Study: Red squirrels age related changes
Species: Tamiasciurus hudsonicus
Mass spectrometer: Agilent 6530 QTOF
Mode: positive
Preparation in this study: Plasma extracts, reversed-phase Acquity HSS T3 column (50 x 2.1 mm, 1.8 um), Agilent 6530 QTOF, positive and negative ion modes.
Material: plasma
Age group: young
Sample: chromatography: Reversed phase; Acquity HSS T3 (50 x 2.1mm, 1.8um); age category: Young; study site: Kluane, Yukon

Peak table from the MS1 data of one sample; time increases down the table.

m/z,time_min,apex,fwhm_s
508.338,22.09,2.1e3,5
145.955,22.10,6.7e3,14
299.258,22.10,6.3e3,3
140.994,22.10,5.1e3,14
407.335,22.10,3.7e3,5
398.363,22.10,3.2e3,3
167.012,22.10,2.7e3,6
101.965,22.10,2.4e3,15
239.150,22.10,2.1e3,4
451.363,22.11,6.8e3,4
604.293,22.11,4.2e3,3
600.279,22.11,3.2e3,3
610.307,22.11,2.8e3,3
287.633,22.12,6.2e3,6
546.796,22.12,3.7e3,4
558.298,22.12,3.4e3,5
495.390,22.12,3.1e3,4
287.134,22.12,3.1e3,6
271.661,22.12,1.9e3,4
290.137,22.12,1.8e3,7
801.983,22.13,7.8e3,3
807.964,22.13,6.5e3,3
289.630,22.13,6.4e3,4
806.963,22.13,3.6e3,3
495.386,22.13,3.2e3,4
806.464,22.13,1.8e3,4
819.963,22.14,4.1e3,4
813.982,22.14,3.6e3,5
559.297,22.14,3.6e3,5
818.961,22.14,2.5e3,4
429.778,22.15,2.2e3,7
541.311,22.15,1.8e3,9
822.973,22.16,4.2e3,2
831.961,22.16,2.2e3,5
814.987,22.16,1.8e3,4
265.250,22.16,1.7e3,7
590.324,22.16,7.4e3,6
560.296,22.16,6.6e3,4
547.337,22.16,5.7e3,3
556.440,22.16,3.7e3,6
563.811,22.16,3.3e3,4
300.633,22.16,3.1e3,6
559.798,22.16,1.8e3,5
265.255,22.16,1.7e3,5
590.319,22.17,7.8e3,5
605.422,22.17,5.2e3,5
563.317,22.17,4.7e3,4
530.793,22.17,3.1e3,4
979.581,22.17,2.8e3,3
955.576,22.17,2.6e3,3
572.299,22.17,2.0e3,5
973.624,22.18,8.2e3,3
786.975,22.18,4.1e3,3
258.624,22.18,3.2e3,4
377.236,22.18,3.2e3,3
537.301,22.18,2.6e3,4
600.465,22.18,2.0e3,5
515.309,22.19,5.9e3,3
995.610,22.19,4.9e3,3
536.301,22.19,4.1e3,4
528.307,22.19,3.9e3,2
774.977,22.19,3.3e3,3
506.293,22.19,3.0e3,2
538.293,22.19,2.5e3,4
649.447,22.19,2.1e3,5
270.625,22.19,1.7e3,3
276.633,22.20,3.7e3,4
240.099,22.20,2.9e3,4
580.300,22.20,2.8e3,4
534.335,22.20,2.4e3,3
277.631,22.20,2.2e3,3
419.275,22.20,2.0e3,6
268.647,22.20,1.9e3,4
762.975,22.20,1.7e3,2
463.305,22.21,7.1e3,4
275.636,22.21,2.2e3,4
530.324,22.21,7.0e3,4
454.295,22.21,4.9e3,3
410.259,22.22,7.6e3,3
807.439,22.22,4.8e3,3
373.237,22.22,3.9e3,3
297.240,22.23,3.3e3,6
600.282,22.23,3.3e3,4
159.000,22.23,2.0e3,8
353.176,22.24,3.2e3,4
294.173,22.24,2.2e3,4
437.304,22.25,4.2e3,3
375.251,22.25,1.7e3,4
145.955,22.26,7.9e3,7
99.969,22.26,7.2e3,6
186.981,22.26,6.6e3,6
140.995,22.26,6.3e3,7
305.245,22.26,4.0e3,5
331.230,22.26,2.5e3,3
182.983,22.26,2.2e3,7
168.982,22.26,2.0e3,7
595.382,22.26,7.8e3,4
292.655,22.26,4.6e3,4
365.269,22.26,4.4e3,4
116.986,22.26,3.5e3,6
142.989,22.26,2.6e3,8
634.453,22.26,2.4e3,5
347.259,22.26,2.4e3,4
167.012,22.26,2.3e3,7
382.285,22.26,1.8e3,3
97.969,22.26,1.7e3,7
143.031,22.26,1.7e3,12
299.258,22.27,7.9e3,3
639.409,22.27,7.0e3,4
396.214,22.27,2.0e3,3
678.472,22.27,2.0e3,6
263.235,22.27,1.7e3,2
683.434,22.28,6.1e3,4
727.459,22.28,4.8e3,3
576.282,22.28,3.7e3,3
416.774,22.28,3.2e3,3
678.477,22.28,2.2e3,4
580.296,22.29,4.7e3,7
298.147,22.29,4.7e3,7
534.300,22.29,4.1e3,4
516.817,22.29,3.1e3,5
598.264,22.29,2.9e3,5
296.148,22.29,2.7e3,6
684.432,22.29,2.4e3,5
581.291,22.29,2.1e3,3
278.134,22.29,1.9e3,6
770.964,22.30,5.5e3,4
522.795,22.30,4.7e3,3
523.800,22.30,4.5e3,4
599.439,22.30,4.0e3,5
770.462,22.30,2.8e3,4
478.326,22.31,4.5e3,4
815.514,22.31,2.0e3,5
507.823,22.31,1.8e3,3
764.981,22.32,2.3e3,4
775.983,22.33,5.6e3,3
277.632,22.33,5.5e3,6
275.634,22.33,5.2e3,6
971.607,22.33,4.0e3,4
537.308,22.33,3.1e3,4
784.970,22.33,2.6e3,3
296.143,22.33,2.4e3,4
535.299,22.33,2.2e3,2
275.135,22.33,1.8e3,5
581.298,22.33,1.7e3,5
521.337,22.34,4.9e3,7
476.277,22.34,4.6e3,3
277.136,22.34,3.8e3,6
528.824,22.34,3.5e3,3
796.970,22.34,2.8e3,3
417.754,22.34,2.8e3,3
494.291,22.34,2.7e3,4
778.990,22.34,2.6e3,4
536.300,22.34,2.5e3,7
975.639,22.34,2.4e3,3
538.304,22.34,2.3e3,3
591.263,22.34,2.2e3,6
526.806,22.34,2.0e3,3
787.984,22.35,5.0e3,3
790.991,22.35,3.0e3,3
598.270,22.35,2.5e3,4
550.809,22.36,1.7e3,4
565.328,22.36,5.0e3,5
329.177,22.36,4.3e3,5
307.195,22.36,4.1e3,5
302.640,22.36,2.6e3,3
576.287,22.36,2.6e3,3
574.319,22.36,2.0e3,4
602.278,22.36,1.7e3,3
341.268,22.37,7.0e3,3
301.642,22.37,5.9e3,4
484.436,22.37,4.5e3,3
586.311,22.37,3.2e3,5
565.826,22.37,2.7e3,5
630.313,22.37,2.0e3,2
584.308,22.37,1.9e3,4
649.406,22.37,1.8e3,3
594.370,22.38,7.1e3,3
321.240,22.38,4.6e3,4
648.386,22.38,3.8e3,4
116.986,22.38,3.2e3,5
552.327,22.38,3.0e3,3
556.336,22.38,2.6e3,3
626.295,22.38,2.3e3,3
304.656,22.39,8.8e3,3
104.107,22.39,4.6e3,20
305.245,22.39,3.0e3,4
110.009,22.39,1.9e3,5
371.294,22.40,5.7e3,3
280.264,22.40,3.3e3,3
126.986,22.40,2.6e3,5
566.324,22.40,2.3e3,6
182.981,22.40,2.1e3,7
602.293,22.41,3.4e3,3
553.325,22.41,3.3e3,6
453.332,22.41,2.1e3,4
537.319,22.41,2.0e3,5
343.192,22.41,8.0e3,3
562.315,22.41,2.1e3,5
606.309,22.42,5.3e3,6
